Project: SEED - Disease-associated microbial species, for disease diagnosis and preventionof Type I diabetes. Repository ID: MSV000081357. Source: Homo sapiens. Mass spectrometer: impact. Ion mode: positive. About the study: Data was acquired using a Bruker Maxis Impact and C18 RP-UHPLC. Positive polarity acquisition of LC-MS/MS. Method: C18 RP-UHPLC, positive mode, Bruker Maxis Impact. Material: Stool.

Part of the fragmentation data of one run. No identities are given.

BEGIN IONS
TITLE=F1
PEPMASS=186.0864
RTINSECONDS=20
186.088 91
168.102 100
150.090 15
141.066 12
140.083 46
139.088 13
138.054 11
126.091 88
126.066 25
125.080 22
124.110 9
124.039 11
122.096 39
122.061 18
116.069 17
115.050 28
114.067 34
112.085 22
111.057 10
107.061 11
98.977 12
95.049 30
94.066 12
87.056 75
84.962 13
84.082 14
84.045 15
70.065 16
END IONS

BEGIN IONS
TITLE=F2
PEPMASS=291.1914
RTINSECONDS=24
276.144 12
258.134 20
238.163 10
237.160 100
230.138 56
212.128 17
210.112 4
195.148 4
181.133 5
178.122 23
165.110 5
164.107 48
161.069 12
159.150 5
145.133 4
143.057 5
142.123 11
140.107 3
132.102 9
128.107 18
127.039 4
112.039 4
110.060 5
98.097 6
88.040 5
87.032 5
86.097 26
84.081 6
END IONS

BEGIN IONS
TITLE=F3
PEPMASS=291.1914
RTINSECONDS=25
276.145 17
258.133 31
238.163 12
237.160 100
230.139 64
212.127 22
210.112 7
181.134 9
178.122 18
165.110 5
164.107 59
161.068 16
159.150 7
143.058 8
142.123 13
140.106 5
132.101 13
128.107 24
121.065 4
112.039 7
110.060 7
98.097 7
97.029 5
88.040 7
87.031 5
86.097 33
84.081 9
81.034 4
END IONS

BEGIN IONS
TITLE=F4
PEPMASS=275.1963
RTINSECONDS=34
275.196 29
257.185 18
252.963 26
242.137 14
234.951 100
219.053 16
216.939 17
214.143 33
207.020 11
205.156 29
198.932 11
191.025 13
189.006 14
187.144 38
152.070 14
149.013 14
145.075 22
142.122 66
140.105 13
138.054 17
134.062 12
130.086 69
128.106 13
124.113 52
100.076 23
98.976 13
86.096 12
84.081 99
END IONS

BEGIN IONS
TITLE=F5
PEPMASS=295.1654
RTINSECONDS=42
295.165 100
293.149 10
293.109 9
280.200 9
279.047 9
249.159 10
225.126 10
219.057 9
217.096 11
215.058 9
215.024 14
207.054 9
205.039 18
191.077 9
189.044 13
187.028 14
167.068 18
166.092 9
165.104 9
138.130 9
130.086 57
124.075 13
120.080 10
113.059 13
105.069 9
96.081 11
96.045 12
84.081 54
END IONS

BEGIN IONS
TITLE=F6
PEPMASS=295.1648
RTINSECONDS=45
295.165 100
293.185 9
293.150 6
277.154 6
258.961 6
233.073 8
225.121 14
219.056 7
205.038 21
201.042 9
200.131 9
197.011 9
187.029 15
182.120 7
180.101 10
169.018 9
167.068 6
152.071 8
138.127 9
130.087 55
110.062 7
105.070 7
102.092 6
96.045 24
95.047 6
86.096 13
85.066 7
84.082 38
END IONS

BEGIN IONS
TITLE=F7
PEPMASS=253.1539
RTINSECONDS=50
253.155 78
251.138 40
235.143 15
234.950 100
234.114 18
233.127 31
231.055 15
215.120 21
213.120 15
207.054 17
195.113 18
189.043 18
187.123 28
177.099 15
175.124 17
173.107 78
160.099 82
159.092 33
159.034 14
153.024 16
150.091 42
148.112 34
136.078 17
132.081 14
126.054 66
120.081 51
86.097 31
84.081 17
END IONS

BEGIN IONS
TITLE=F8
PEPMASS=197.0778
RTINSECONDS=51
180.122 7
179.118 71
176.983 8
174.983 30
156.974 13
152.125 8
151.123 100
151.037 8
145.018 5
140.047 6
137.107 18
137.063 5
136.075 8
135.094 6
129.023 5
123.093 6
123.072 5
122.083 13
121.074 6
112.084 5
110.084 7
109.076 13
108.065 5
96.066 14
95.061 49
83.058 6
82.052 26
81.045 18
END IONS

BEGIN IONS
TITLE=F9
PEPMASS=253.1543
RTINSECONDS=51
253.156 57
251.136 27
236.126 12
235.953 19
234.951 100
234.111 11
216.939 25
213.122 18
207.054 20
198.931 11
195.115 17
189.041 14
187.121 21
173.107 48
166.086 14
160.099 24
159.090 19
159.032 19
150.091 36
148.110 23
136.077 11
134.094 13
128.107 17
126.054 49
120.081 34
105.070 21
86.099 21
84.082 14
END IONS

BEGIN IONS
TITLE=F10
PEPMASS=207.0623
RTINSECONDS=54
197.013 3
188.071 12
184.969 2
174.985 10
170.060 15
160.082 3
159.092 17
156.974 5
155.061 5
147.064 13
146.060 85
145.083 6
144.079 41
144.043 2
143.073 47
142.066 24
133.084 3
132.080 28
131.069 3
130.065 19
127.053 3
119.067 10
118.065 100
117.058 17
116.056 4
115.054 21
109.075 4
91.054 12
END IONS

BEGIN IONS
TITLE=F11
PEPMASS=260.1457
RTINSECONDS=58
235.085 8
218.078 4
217.074 46
199.064 25
191.059 3
181.053 6
180.091 49
177.043 2
173.048 5
171.086 100
162.080 13
159.032 3
155.038 3
153.069 2
151.070 7
147.033 2
145.017 3
144.062 16
143.106 4
141.022 2
135.058 3
129.021 2
127.052 13
127.007 3
125.096 8
118.047 21
109.041 4
107.085 3
END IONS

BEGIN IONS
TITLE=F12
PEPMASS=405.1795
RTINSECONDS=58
341.164 5
264.084 4
263.080 40
246.073 9
245.070 78
236.088 3
235.085 29
227.059 10
218.078 9
217.074 100
200.067 3
199.064 43
181.053 9
END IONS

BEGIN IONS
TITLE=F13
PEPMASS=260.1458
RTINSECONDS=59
235.085 9
218.078 5
217.075 49
200.068 2
199.064 27
191.058 4
181.053 7
180.091 50
177.044 2
173.048 5
171.086 100
163.028 2
162.081 15
159.033 4
155.037 3
151.070 7
147.032 3
145.017 4
144.062 17
143.106 5
141.023 2
135.057 3
127.052 13
127.007 4
125.096 9
118.046 21
109.042 5
107.086 4
END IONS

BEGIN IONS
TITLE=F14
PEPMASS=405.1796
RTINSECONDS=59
341.163 5
264.084 4
263.080 37
246.073 8
245.069 81
236.088 3
235.085 31
227.059 9
218.078 10
217.075 100
200.067 5
199.064 42
181.054 9
143.107 2
END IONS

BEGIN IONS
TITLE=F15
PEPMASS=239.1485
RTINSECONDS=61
235.084 15
218.076 10
217.074 92
199.064 58
191.059 22
188.060 8
181.053 20
180.091 46
173.049 10
171.085 100
163.030 9
162.083 12
159.033 13
155.040 10
153.066 9
151.070 14
147.032 12
145.074 8
145.018 10
144.062 24
141.022 12
133.082 9
127.051 32
127.006 15
125.096 21
118.047 54
109.041 9
89.060 15
END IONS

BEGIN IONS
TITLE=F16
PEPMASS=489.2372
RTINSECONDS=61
347.139 3
331.135 3
330.131 17
329.127 100
313.129 3
312.120 6
311.117 40
235.085 5
223.049 6
217.075 16
205.038 26
199.063 7
187.027 14
181.051 2
180.090 4
171.086 3
169.016 5
END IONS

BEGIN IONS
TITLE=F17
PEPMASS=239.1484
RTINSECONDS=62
237.130 15
235.086 17
223.144 30
221.128 12
218.078 13
217.074 100
205.134 38
199.064 43
191.061 19
181.052 14
180.090 34
177.139 28
177.042 12
173.047 16
171.085 74
165.042 12
162.083 14
159.033 15
145.015 13
144.064 19
127.051 32
127.006 11
125.097 23
118.045 40
109.042 11
105.037 15
97.066 11
89.059 24
END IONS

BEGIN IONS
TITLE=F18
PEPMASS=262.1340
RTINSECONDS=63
262.134 100
235.085 12
218.077 6
217.074 53
199.063 33
191.059 6
181.054 9
180.090 34
173.049 7
172.083 5
171.085 66
162.081 10
159.032 5
155.037 4
151.071 5
147.033 3
145.018 6
144.062 13
143.105 6
135.058 3
127.051 17
127.007 3
125.096 9
123.023 3
121.065 5
118.046 21
107.085 6
END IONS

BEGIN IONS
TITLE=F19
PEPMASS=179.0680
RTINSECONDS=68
176.979 24
176.117 25
174.984 49
167.046 20
165.044 43
163.033 17
162.128 20
161.105 23
158.968 23
156.975 16
155.039 19
147.033 29
145.017 22
137.026 16
136.112 100
135.092 19
129.021 16
118.045 33
117.058 20
115.008 25
108.079 26
106.065 20
105.041 16
98.066 16
95.050 16
93.057 55
91.056 25
81.071 28
END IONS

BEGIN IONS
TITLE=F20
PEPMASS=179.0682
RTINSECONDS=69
176.980 50
176.118 19
174.983 59
173.050 27
167.035 18
159.031 16
152.953 33
151.034 21
145.016 19
141.022 28
137.116 21
136.112 100
135.092 59
133.979 19
133.101 15
132.082 28
130.065 23
129.024 26
127.051 21
127.007 25
123.045 17
121.033 18
118.046 63
108.080 24
105.071 25
94.065 21
93.071 19
84.960 21
END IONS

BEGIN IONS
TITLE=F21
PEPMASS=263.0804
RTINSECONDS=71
261.129 100
234.952 20
233.066 7
217.072 11
215.057 11
215.026 8
209.073 6
203.060 9
197.014 8
191.060 8
185.049 7
181.039 14
173.013 6
167.043 6
163.024 7
159.035 9
153.013 6
147.040 6
145.017 8
144.992 6
144.081 8
139.077 7
132.081 6
127.050 6
116.986 7
105.035 6
98.979 8
84.960 9
END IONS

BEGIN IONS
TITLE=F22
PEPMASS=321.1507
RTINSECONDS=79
321.151 38
319.135 4
305.150 6
304.148 16
304.004 8
303.141 100
278.027 4
266.192 6
265.190 20
247.044 4
243.055 5
233.076 7
229.041 5
225.082 3
215.025 5
202.106 4
177.010 3
173.012 3
164.107 24
163.028 4
161.095 4
151.086 3
147.043 4
144.079 5
121.066 4
116.072 4
86.098 3
84.082 4
END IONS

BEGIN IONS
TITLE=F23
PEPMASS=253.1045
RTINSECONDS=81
251.131 4
247.050 8
237.158 4
236.947 8
235.952 7
234.952 100
229.038 15
221.071 4
216.941 19
215.022 4
211.024 4
203.059 9
198.930 13
197.015 5
187.029 4
185.049 9
181.038 7
174.984 4
171.032 4
167.034 7
163.027 10
159.030 4
152.072 4
151.038 5
151.009 4
123.093 4
110.071 6
105.032 6
END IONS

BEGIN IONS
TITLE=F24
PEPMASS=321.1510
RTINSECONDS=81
321.152 37
319.205 3
319.138 6
305.006 4
304.144 5
304.007 5
303.141 100
278.026 3
267.053 3
265.194 12
248.941 3
247.050 4
231.121 2
229.036 3
219.053 2
215.022 4
183.031 3
175.029 3
170.157 4
169.083 3
164.106 15
144.080 5
137.058 3
136.074 3
130.085 3
121.070 3
86.096 3
84.081 5
END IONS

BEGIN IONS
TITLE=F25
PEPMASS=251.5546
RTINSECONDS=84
245.034 30
235.949 8
234.951 100
227.024 39
216.939 18
215.023 14
209.009 23
202.015 15
201.007 7
200.945 8
199.027 14
198.931 10
197.010 16
190.999 13
184.004 10
183.032 11
178.087 9
174.025 8
165.993 12
165.004 7
160.988 8
147.043 14
146.996 11
139.038 90
128.986 28
123.044 27
121.070 8
110.976 21
END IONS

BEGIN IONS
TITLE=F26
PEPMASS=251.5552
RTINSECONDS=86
245.032 38
239.024 8
234.952 100
227.021 38
216.940 22
215.023 15
209.010 20
198.929 10
197.014 8
192.034 6
191.001 12
184.004 13
181.019 11
179.001 14
178.085 23
174.984 7
174.027 8
151.037 9
147.045 15
146.998 14
146.096 6
139.039 97
132.079 13
128.985 17
128.071 14
123.044 33
121.077 7
110.975 17
END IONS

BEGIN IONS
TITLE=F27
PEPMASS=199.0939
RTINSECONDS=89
194.992 19
192.982 5
176.981 45
174.983 55
159.150 12
158.969 13
156.970 14
151.044 6
145.135 29
142.123 12
140.958 6
138.964 11
138.073 4
134.095 11
128.106 38
116.985 5
107.050 12
106.991 6
105.069 5
105.033 10
99.044 6
98.062 4
97.064 7
95.051 9
91.055 7
86.097 100
83.062 7
69.072 6
END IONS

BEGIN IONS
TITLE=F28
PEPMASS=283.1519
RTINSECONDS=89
283.152 100
281.148 19
275.127 9
275.080 13
265.145 12
261.064 12
257.119 15
257.070 62
239.108 10
239.058 68
235.085 9
233.067 14
223.094 45
221.128 15
221.049 24
217.076 21
215.058 66
213.042 9
203.118 15
199.062 14
197.047 33
189.040 8
185.048 15
179.037 11
177.104 8
161.105 9
139.038 16
105.034 10
END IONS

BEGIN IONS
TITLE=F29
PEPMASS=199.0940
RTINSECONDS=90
197.014 7
194.992 30
179.003 9
176.980 39
175.978 8
174.984 96
163.025 7
161.048 7
158.972 20
156.975 24
151.040 8
145.134 35
140.957 10
138.964 16
134.098 14
128.106 41
120.954 13
120.048 7
107.050 9
105.035 12
103.054 10
99.044 11
97.065 14
86.097 100
84.961 9
84.081 9
77.039 7
71.051 9
END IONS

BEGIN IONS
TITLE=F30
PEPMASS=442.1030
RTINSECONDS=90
440.199 9
425.149 12
365.053 15
347.043 28
291.087 29
283.152 12
277.060 9
273.071 9
261.063 26
259.093 10
259.048 14
257.068 34
245.187 9
243.117 10
243.053 24
241.138 19
241.106 40
239.129 15
239.066 18
225.112 18
224.097 10
223.095 37
215.025 9
197.128 11
165.054 10
147.043 18
139.039 100
123.044 23
END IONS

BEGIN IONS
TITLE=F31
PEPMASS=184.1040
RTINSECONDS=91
176.980 25
174.986 21
165.088 9
156.973 14
147.079 13
142.984 12
138.963 11
138.102 24
137.096 20
126.062 9
125.060 75
123.079 30
119.084 10
113.061 12
109.064 18
107.050 10
105.069 9
99.045 28
98.069 9
97.065 100
95.087 23
93.068 14
91.053 17
84.959 17
81.070 14
79.055 22
71.050 12
67.056 9
END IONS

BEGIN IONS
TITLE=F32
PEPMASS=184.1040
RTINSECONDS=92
176.979 14
174.985 28
156.974 14
142.983 10
138.964 10
138.102 26
137.096 22
125.060 100
124.079 9
123.081 23
119.084 19
109.102 19
109.066 10
107.050 19
105.045 12
99.044 28
97.969 9
97.065 95
95.086 25
95.046 12
93.070 17
91.054 17
84.958 14
81.070 19
79.055 18
77.039 9
71.050 14
69.035 15
END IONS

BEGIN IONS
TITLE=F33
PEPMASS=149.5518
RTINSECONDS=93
145.017 13
143.038 69
143.005 7
141.021 18
134.096 22
127.005 10
125.029 16
116.986 7
115.007 10
109.050 17
106.046 10
105.034 100
98.977 8
95.050 33
86.992 6
81.069 7
77.039 23
65.039 7
56.969 6
END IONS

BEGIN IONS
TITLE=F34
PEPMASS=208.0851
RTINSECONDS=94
203.061 6
197.049 6
197.017 4
185.048 6
184.969 11
183.029 3
179.039 3
174.984 28
163.057 10
162.055 100
158.993 4
156.975 11
149.058 3
148.039 7
147.069 3
144.043 23
138.964 8
134.060 12
133.020 3
127.007 3
123.079 4
116.988 4
116.049 10
105.033 7
96.088 3
96.043 5
94.067 3
84.960 4
END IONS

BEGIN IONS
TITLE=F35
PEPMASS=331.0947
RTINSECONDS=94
291.142 4
291.089 4
282.026 5
275.079 6
273.072 5
261.065 8
258.073 4
257.070 26
243.052 6
239.058 19
233.069 4
224.096 4
223.093 13
223.052 3
221.049 5
217.074 10
215.059 14
207.066 5
199.067 5
197.049 6
165.054 5
150.062 10
149.059 100
147.046 7
139.039 30
130.159 4
123.042 9
105.033 30
END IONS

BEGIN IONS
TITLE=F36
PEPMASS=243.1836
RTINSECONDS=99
241.156 7
223.139 6
217.076 19
215.058 12
215.023 17
201.040 8
199.064 10
197.048 13
197.010 11
191.057 8
181.050 14
165.090 7
163.026 6
162.055 8
155.035 6
149.100 6
149.057 6
128.108 10
123.117 32
123.080 9
105.038 11
102.091 100
98.976 8
97.066 7
95.085 9
84.960 9
84.081 18
81.071 19
END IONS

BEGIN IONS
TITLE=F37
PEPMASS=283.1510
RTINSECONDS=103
283.152 100
281.129 3
275.076 4
266.143 4
265.192 6
265.141 38
257.070 22
239.059 25
233.069 6
223.094 17
221.047 8
215.059 21
215.023 5
203.060 3
203.036 4
199.027 4
197.049 16
197.015 3
185.047 4
179.038 3
171.031 4
169.050 5
145.018 3
141.054 4
139.039 6
121.066 4
105.033 4
86.096 3
END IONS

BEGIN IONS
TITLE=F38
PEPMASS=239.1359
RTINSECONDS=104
237.197 21
236.946 6
219.113 13
217.035 7
215.058 9
197.013 9
191.117 7
191.026 6
181.046 9
179.116 7
179.041 6
178.159 10
176.094 11
175.083 8
171.033 9
162.086 6
153.074 8
152.071 100
151.087 13
134.060 71
129.023 7
126.030 9
124.075 7
121.065 12
105.033 9
102.091 8
97.066 7
84.962 10
END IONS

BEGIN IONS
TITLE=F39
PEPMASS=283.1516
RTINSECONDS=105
283.151 100
281.136 4
266.143 6
265.191 6
265.141 46
259.047 6
257.068 15
241.036 3
239.059 14
233.071 5
231.056 3
223.093 13
221.045 5
217.073 3
215.057 15
215.022 4
206.156 3
197.047 12
179.037 4
171.031 3
169.051 3
169.029 3
154.025 4
153.026 3
141.054 4
139.039 5
105.034 4
98.976 3
END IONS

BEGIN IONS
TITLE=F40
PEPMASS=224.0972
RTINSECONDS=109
222.166 4
217.038 3
215.021 4
203.056 4
202.979 4
199.026 3
184.971 18
176.980 7
174.984 33
169.050 6
166.957 5
164.124 6
163.123 100
160.990 4
156.973 12
151.040 11
147.084 3
141.054 4
139.085 10
139.041 7
136.111 6
135.095 4
133.076 4
122.084 13
121.076 8
105.071 4
91.054 5
84.959 3
END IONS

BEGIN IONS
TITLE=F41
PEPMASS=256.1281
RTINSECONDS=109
252.959 39
248.939 7
237.157 9
236.945 13
235.952 21
235.051 13
234.951 100
233.014 8
217.039 22
216.941 16
215.058 14
215.024 13
211.106 23
205.036 9
203.055 8
199.027 13
198.931 15
197.013 10
171.033 8
167.078 7
151.040 10
141.054 12
139.087 10
135.083 9
105.037 10
97.065 8
94.066 8
70.067 11
END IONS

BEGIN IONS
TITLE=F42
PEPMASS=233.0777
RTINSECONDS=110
219.075 4
217.038 5
216.941 15
216.091 14
215.023 11
198.930 6
197.012 5
188.071 5
185.042 5
179.001 6
171.084 5
169.088 10
169.046 8
168.080 28
159.098 16
158.096 100
157.087 12
156.080 17
154.065 10
146.060 13
145.082 5
144.080 36
143.073 39
141.050 5
130.064 16
118.067 7
105.041 6
70.981 6
END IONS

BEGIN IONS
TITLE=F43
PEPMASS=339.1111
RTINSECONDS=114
339.116 6
337.264 6
337.105 100
323.043 7
305.027 12
296.912 3
295.043 5
287.021 3
277.031 12
261.030 10
259.046 6
247.085 4
243.017 4
241.043 4
235.048 8
234.121 5
217.037 12
215.055 3
215.022 5
198.999 3
183.101 4
179.066 4
171.103 3
169.046 7
163.073 5
151.040 5
137.060 4
105.034 10
END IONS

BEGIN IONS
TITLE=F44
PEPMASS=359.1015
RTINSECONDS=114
359.102 6
357.151 10
340.994 10
277.056 8
271.091 5
259.047 12
241.036 9
235.048 85
221.020 5
218.036 8
217.038 100
215.026 9
203.059 7
201.044 8
199.028 44
193.052 6
191.127 5
181.049 5
181.018 11
173.053 5
169.048 5
164.077 10
163.074 32
151.036 5
149.060 6
148.039 6
105.034 37
98.975 7
END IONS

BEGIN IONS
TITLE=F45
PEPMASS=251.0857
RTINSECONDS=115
249.122 4
246.004 6
245.074 4
241.043 4
236.947 4
234.951 100
217.036 4
216.941 17
215.023 8
206.116 4
199.023 5
198.928 10
197.013 4
192.104 4
186.050 4
183.032 4
177.051 5
175.119 4
174.985 8
170.963 4
163.030 4
160.108 4
155.034 4
153.092 4
151.042 5
107.085 4
107.049 4
98.976 7
END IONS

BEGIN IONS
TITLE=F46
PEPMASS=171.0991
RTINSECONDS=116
169.050 2
151.042 3
142.058 4
141.055 32
141.030 2
134.942 3
127.033 3
126.031 23
124.015 6
115.054 3
112.011 9
111.007 100
109.028 2
98.036 5
97.010 4
96.022 3
95.049 4
93.072 4
93.034 2
88.951 3
84.961 3
81.034 4
70.001 2
68.997 11
65.039 3
END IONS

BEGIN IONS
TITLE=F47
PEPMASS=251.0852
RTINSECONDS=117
246.004 4
243.017 4
235.951 7
234.951 100
230.928 4
217.037 9
216.941 16
216.091 5
215.061 6
215.022 7
206.119 5
205.065 4
203.050 5
199.029 8
198.928 13
197.012 5
189.044 4
187.056 5
185.019 3
177.035 4
164.070 4
160.992 4
151.040 10
141.053 4
121.065 4
105.032 4
84.960 4
84.083 7
END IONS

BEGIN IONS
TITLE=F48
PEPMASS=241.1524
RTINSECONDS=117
241.154 4
235.048 11
223.144 14
217.038 34
215.058 7
215.023 3
205.133 11
199.028 14
197.053 4
191.058 4
191.022 3
181.018 7
178.141 6
177.139 100
171.033 7
161.011 4
160.112 6
151.043 4
123.118 3
123.093 3
121.065 3
108.070 7
102.091 6
95.057 3
91.055 4
84.960 4
84.081 4
81.070 4
END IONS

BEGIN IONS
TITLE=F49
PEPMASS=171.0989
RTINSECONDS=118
141.055 26
138.042 4
134.938 4
126.031 22
125.002 4
123.044 4
117.041 4
112.012 7
111.007 100
105.040 4
97.008 7
88.956 4
84.961 17
81.033 6
79.057 5
77.039 4
68.999 11
56.967 5
END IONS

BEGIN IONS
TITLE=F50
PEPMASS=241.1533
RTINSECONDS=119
235.049 8
233.072 5
223.143 16
217.038 40
215.054 6
205.133 9
199.027 20
197.013 4
191.057 8
189.041 5
181.084 5
181.017 14
178.140 9
177.138 100
171.034 8
161.063 9
160.110 5
154.028 5
151.124 4
151.041 5
149.107 5
145.023 5
137.058 5
108.066 6
102.090 10
94.064 4
84.962 6
81.070 4
END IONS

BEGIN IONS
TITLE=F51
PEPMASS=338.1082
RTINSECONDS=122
338.108 100
336.234 15
336.144 12
331.213 20
322.205 13
321.171 12
312.928 50
308.911 15
294.920 70
290.896 13
276.907 17
261.027 16
258.959 16
235.050 22
234.122 18
217.037 28
215.021 23
197.130 12
197.011 21
176.082 13
140.072 13
138.061 16
137.060 49
130.066 12
121.065 21
118.047 13
86.097 14
84.082 18
END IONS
